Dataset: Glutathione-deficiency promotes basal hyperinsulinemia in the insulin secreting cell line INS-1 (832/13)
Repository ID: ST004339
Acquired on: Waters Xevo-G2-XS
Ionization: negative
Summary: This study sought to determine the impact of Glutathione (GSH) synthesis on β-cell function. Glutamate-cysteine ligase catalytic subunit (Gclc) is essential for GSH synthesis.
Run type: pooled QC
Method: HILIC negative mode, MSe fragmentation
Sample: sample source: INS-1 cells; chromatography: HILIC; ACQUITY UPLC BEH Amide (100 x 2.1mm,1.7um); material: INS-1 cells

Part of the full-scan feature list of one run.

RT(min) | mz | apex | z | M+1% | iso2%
9.74 | 281.247 | 6.1e4 | 1 | 19 | -
9.76 | 281.250 | 6.7e4 | 1 | 17 | -
9.76 | 279.231 | 4.5e3 | - | - | -
9.76 | 270.252 | 2.4e3 | - | - | -
9.80 | 280.965 | 4.0e3 | - | - | -
9.81 | 501.133 | 4.3e3 | 1 | 38 | -
9.83 | 410.160 | 2.4e3 | 1 | 29 | -
9.83 | 249.976 | 2.2e3 | - | - | -
9.88 | 398.122 | 4.8e3 | - | - | -
9.95 | 425.122 | 5.3e3 | - | - | -
10.00 | 212.223 | 5.3e4 | - | - | -
10.00 | 212.339 | 1.6e4 | - | - | -
10.00 | 156.011 | 6.1e3 | - | - | -
10.00 | 135.970 | 5.8e3 | - | - | -
10.00 | 205.159 | 2.5e3 | 1 | 18 | -
10.02 | 300.953 | 6.6e3 | - | - | -
10.04 | 168.990 | 4.1e3 | - | - | -
10.05 | 280.965 | 4.7e3 | - | - | -
10.06 | 431.148 | 4.7e3 | 1 | 30 | -
10.06 | 238.891 | 3.3e3 | - | - | -
10.08 | 221.031 | 3.3e4 | - | - | -
10.08 | 197.994 | 1.6e4 | - | - | -
10.08 | 174.954 | 1.3e4 | - | - | -
10.08 | 77.968 | 1.0e4 | - | - | -
10.08 | 78.963 | 8.5e3 | - | - | -
10.08 | 166.983 | 8.0e3 | - | - | -
10.08 | 136.936 | 6.5e3 | - | - | -
10.08 | 121.013 | 4.9e3 | - | - | -
10.08 | 366.168 | 4.4e3 | - | - | -
10.08 | 109.966 | 3.8e3 | - | - | -
10.08 | 176.928 | 3.7e3 | - | - | -
10.08 | 244.958 | 3.1e3 | - | - | -
10.08 | 159.008 | 3.1e3 | - | - | -
10.08 | 430.163 | 2.9e3 | - | - | -
10.08 | 437.202 | 2.5e3 | 1 | 29 | -
10.08 | 201.019 | 2.5e3 | - | - | -
10.08 | 101.005 | 2.4e3 | - | - | -
10.08 | 208.041 | 2.4e3 | - | - | -
10.08 | 505.986 | 2.2e3 | - | - | -
10.10 | 95.978 | 2.7e4 | - | - | -
